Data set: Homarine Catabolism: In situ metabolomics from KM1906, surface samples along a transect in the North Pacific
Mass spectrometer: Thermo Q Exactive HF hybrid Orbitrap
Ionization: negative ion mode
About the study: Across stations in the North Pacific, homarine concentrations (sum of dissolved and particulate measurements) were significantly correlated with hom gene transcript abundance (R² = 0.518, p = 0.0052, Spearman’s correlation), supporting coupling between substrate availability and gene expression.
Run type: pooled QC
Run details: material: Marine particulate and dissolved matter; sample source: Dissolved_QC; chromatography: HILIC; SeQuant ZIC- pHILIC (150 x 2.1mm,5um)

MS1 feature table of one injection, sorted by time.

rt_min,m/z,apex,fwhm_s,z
0.42,239.140,9.8e4,71,-
0.42,97.040,4.8e4,5,-
0.45,99.019,7.4e4,11,-
0.45,125.060,3.7e4,8,-
0.46,145.051,2.9e5,7,-
0.46,132.056,2.9e5,6,-
0.46,82.040,2.9e5,6,-
0.46,91.029,2.6e5,8,-
0.46,92.024,2.2e5,6,-
0.46,105.045,1.5e5,6,-
0.46,111.055,1.5e5,8,-
0.46,110.035,1.1e5,7,-
0.46,171.067,1.0e5,7,-
0.46,130.040,8.5e4,22,-
0.46,131.035,8.4e4,7,-
0.46,118.917,5.8e4,8,-
0.46,127.039,4.2e4,9,-
0.48,134.972,5.2e4,16,-
0.50,238.128,7.8e4,8,-
0.50,227.202,7.3e4,42,-
0.51,61.115,1.8e5,30,-
0.51,212.135,1.1e5,6,-
0.53,227.364,8.4e4,8,-
0.54,206.047,7.5e4,14,-
0.54,146.024,6.5e4,42,-
0.54,113.060,4.2e4,20,-
0.56,112.998,6.6e4,17,-
0.56,107.043,5.9e4,7,-
0.56,72.008,5.3e4,17,-
0.59,121.051,7.0e4,7,-
0.59,133.051,5.3e4,7,-
0.60,156.954,4.5e4,6,-
0.65,227.358,8.9e4,8,-
0.65,204.913,4.8e4,9,-
0.68,216.922,4.7e4,12,-
0.70,111.055,8.5e4,12,-
0.70,164.035,4.8e4,9,-
0.72,61.970,9.2e4,14,-
0.72,77.969,7.9e4,27,-
0.73,212.241,1.9e5,9,-
